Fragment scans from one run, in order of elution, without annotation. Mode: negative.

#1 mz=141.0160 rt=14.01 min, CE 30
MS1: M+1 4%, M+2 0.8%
above 50% of base peak: 59.013
below 15%: 52.556 / 64.692 / 66.166 / 70.421 / 71.934 / 82.987 / 112.763 / 122.569

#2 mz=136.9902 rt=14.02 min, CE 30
above 50% of base peak: 94.980
below 15%: 63.096 / 75.068 / 76.969 / 115.990

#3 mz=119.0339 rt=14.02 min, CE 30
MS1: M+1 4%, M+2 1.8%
above 50% of base peak: 51.497 / 59.706 / 59.829 / 60.566 / 83.387 / 91.562 / 106.155 / 116.002 / 116.388

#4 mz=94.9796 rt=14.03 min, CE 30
above 50% of base peak: 76.969
15-50%: 94.980

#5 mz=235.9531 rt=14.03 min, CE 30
above 50% of base peak: 61.987

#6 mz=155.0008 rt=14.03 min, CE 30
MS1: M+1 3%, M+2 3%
above 50% of base peak: 59.013

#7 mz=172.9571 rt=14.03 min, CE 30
above 50% of base peak: 154.946
below 15%: 172.957

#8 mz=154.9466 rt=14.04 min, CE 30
above 50% of base peak: 59.013
15-50%: 154.946

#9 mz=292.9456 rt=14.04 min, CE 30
above 50% of base peak: 274.881
15-50%: 232.924

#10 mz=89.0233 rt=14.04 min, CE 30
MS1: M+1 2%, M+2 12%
above 50% of base peak: 89.023
below 15%: 52.327 / 57.444 / 71.013 / 87.008

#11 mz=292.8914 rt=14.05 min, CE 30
above 50% of base peak: 274.881
15-50%: 232.924 / 292.891

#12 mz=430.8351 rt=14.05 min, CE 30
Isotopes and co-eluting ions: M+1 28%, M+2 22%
above 50% of base peak: 412.825

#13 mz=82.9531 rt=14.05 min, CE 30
above 50% of base peak: 82.953
below 15%: 66.958

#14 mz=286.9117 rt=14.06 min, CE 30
above 50% of base peak: 232.924

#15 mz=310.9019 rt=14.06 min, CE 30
above 50% of base peak: 274.881 / 292.891

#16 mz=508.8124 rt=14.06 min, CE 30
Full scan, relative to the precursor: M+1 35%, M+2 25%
above 50% of base peak: 508.813
15-50%: 490.802
below 15%: 412.825

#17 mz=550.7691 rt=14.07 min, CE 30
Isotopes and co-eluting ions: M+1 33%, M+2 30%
above 50% of base peak: 532.758 / 550.769
below 15%: 226.812 / 238.810 / 274.881 / 300.059 / 490.803 / 508.813

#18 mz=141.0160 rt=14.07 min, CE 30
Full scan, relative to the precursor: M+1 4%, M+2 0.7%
above 50% of base peak: 59.013
below 15%: 57.516 / 59.725 / 104.369 / 107.904 / 138.052

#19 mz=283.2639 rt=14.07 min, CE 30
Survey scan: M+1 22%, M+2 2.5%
above 50% of base peak: 283.264
below 15%: 201.025

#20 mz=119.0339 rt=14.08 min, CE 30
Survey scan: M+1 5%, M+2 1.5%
above 50% of base peak: 54.671 / 78.654

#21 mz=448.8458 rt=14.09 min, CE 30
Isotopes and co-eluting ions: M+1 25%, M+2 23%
above 50% of base peak: 412.825

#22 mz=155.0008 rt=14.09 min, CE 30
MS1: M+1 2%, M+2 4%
above 50% of base peak: 59.013

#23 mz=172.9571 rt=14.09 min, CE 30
above 50% of base peak: 154.946
below 15%: 172.957

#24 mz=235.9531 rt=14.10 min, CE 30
above 50% of base peak: 61.987

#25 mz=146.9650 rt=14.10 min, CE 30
above 50% of base peak: 61.987
below 15%: 61.281 / 79.206 / 107.289 / 108.989

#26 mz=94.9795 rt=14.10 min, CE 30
above 50% of base peak: 76.969
15-50%: 94.980

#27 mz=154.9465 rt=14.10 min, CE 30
above 50% of base peak: 59.013
15-50%: 154.947

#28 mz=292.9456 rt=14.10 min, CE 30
above 50% of base peak: 274.881
15-50%: 232.924

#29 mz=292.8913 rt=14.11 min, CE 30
above 50% of base peak: 274.881
15-50%: 232.924 / 292.891

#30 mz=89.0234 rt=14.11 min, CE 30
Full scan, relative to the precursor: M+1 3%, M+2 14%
above 50% of base peak: 89.023
below 15%: 51.024 / 53.977 / 60.992 / 65.047 / 71.013 / 73.878 / 85.889 / 87.008

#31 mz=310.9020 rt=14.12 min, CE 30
above 50% of base peak: 274.881 / 292.891

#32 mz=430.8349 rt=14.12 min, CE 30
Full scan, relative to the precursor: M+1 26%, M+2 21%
above 50% of base peak: 412.825

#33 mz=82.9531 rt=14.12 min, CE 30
above 50% of base peak: 82.953
below 15%: 66.958

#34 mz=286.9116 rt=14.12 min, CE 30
above 50% of base peak: 232.924

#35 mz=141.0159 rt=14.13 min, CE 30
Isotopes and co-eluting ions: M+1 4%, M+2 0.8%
above 50% of base peak: 59.013
below 15%: 50.352 / 62.342 / 65.172 / 68.320 / 73.455 / 75.682 / 81.285 / 82.840 / 85.024 / 91.675 / 100.557 / 104.598 / 107.292 / 124.002 / 134.614 / 137.810

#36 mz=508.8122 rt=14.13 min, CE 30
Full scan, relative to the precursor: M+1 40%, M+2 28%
above 50% of base peak: 508.813
15-50%: 490.802
below 15%: 412.825

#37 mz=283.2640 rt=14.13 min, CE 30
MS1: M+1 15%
above 50% of base peak: 283.264
below 15%: 201.025

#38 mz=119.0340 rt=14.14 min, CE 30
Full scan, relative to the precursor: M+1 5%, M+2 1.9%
above 50% of base peak: 55.640 / 61.987 / 65.651 / 94.029 / 115.139

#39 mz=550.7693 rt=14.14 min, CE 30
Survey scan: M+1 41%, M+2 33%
above 50% of base peak: 532.758 / 550.769
below 15%: 226.802 / 226.815 / 235.029 / 274.881 / 300.037 / 508.813

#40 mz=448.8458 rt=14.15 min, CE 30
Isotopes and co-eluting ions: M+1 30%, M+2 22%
above 50% of base peak: 412.825

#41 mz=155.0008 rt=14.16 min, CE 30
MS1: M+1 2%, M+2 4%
above 50% of base peak: 59.013

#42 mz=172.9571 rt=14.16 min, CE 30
above 50% of base peak: 154.947
below 15%: 172.957

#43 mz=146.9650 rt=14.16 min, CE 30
above 50% of base peak: 61.987
below 15%: 83.450 / 121.114 / 128.235

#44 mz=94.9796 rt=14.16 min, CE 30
above 50% of base peak: 76.969
15-50%: 94.980

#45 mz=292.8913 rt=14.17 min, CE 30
above 50% of base peak: 274.881
15-50%: 232.924 / 292.891

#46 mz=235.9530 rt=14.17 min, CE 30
above 50% of base peak: 61.987

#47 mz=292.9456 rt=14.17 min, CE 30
above 50% of base peak: 274.881
15-50%: 232.924

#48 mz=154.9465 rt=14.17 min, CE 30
above 50% of base peak: 59.013
15-50%: 154.946

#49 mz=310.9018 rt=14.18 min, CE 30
above 50% of base peak: 274.881 / 292.891

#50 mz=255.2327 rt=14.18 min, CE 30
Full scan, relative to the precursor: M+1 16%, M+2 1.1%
above 50% of base peak: 255.233
15-50%: 154.947 / 172.957
below 15%: 176.929 / 194.939 / 236.911

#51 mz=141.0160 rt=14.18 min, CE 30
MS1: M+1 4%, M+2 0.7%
above 50% of base peak: 59.013
below 15%: 60.279 / 71.347 / 72.740 / 114.364 / 115.658 / 121.115 / 127.429

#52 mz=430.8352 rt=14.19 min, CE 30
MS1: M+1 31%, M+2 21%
above 50% of base peak: 412.825

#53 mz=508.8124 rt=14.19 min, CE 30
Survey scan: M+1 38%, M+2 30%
above 50% of base peak: 508.813
15-50%: 490.802
below 15%: 412.824

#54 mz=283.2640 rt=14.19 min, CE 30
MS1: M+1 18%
above 50% of base peak: 283.264
below 15%: 201.025

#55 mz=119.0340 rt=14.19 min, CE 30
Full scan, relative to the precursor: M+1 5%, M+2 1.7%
above 50% of base peak: 53.173 / 53.371 / 54.274 / 66.346 / 67.269 / 68.345 / 69.713 / 78.315 / 97.783 / 109.893 / 110.629

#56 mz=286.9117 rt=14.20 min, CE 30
above 50% of base peak: 232.924

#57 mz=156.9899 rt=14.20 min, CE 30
above 50% of base peak: 59.013
below 15%: 61.017

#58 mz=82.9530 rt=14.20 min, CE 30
above 50% of base peak: 82.953
below 15%: 66.958

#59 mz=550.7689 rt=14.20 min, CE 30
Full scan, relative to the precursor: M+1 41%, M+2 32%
above 50% of base peak: 532.758 / 550.769
below 15%: 274.881 / 508.814

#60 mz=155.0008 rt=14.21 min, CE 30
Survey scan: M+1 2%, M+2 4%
above 50% of base peak: 59.013

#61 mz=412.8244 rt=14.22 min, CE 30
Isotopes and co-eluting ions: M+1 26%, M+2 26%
above 50% of base peak: 412.825
below 15%: 82.953 / 254.907 / 370.868 / 394.840 / 395.820

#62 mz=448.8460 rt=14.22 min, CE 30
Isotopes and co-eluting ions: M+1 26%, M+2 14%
above 50% of base peak: 412.825

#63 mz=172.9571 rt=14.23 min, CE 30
above 50% of base peak: 154.947
below 15%: 172.957

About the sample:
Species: Mus musculus
Acquired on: Thermo Q Exactive HF-X Orbitrap
Material: Liver
Genotype: hepatic Pptc7 knockout
Method: HILIC negative mode
Treatment: fasting 18 h
Extract: acetonitrile/methanol/water 4/4/2
Sample: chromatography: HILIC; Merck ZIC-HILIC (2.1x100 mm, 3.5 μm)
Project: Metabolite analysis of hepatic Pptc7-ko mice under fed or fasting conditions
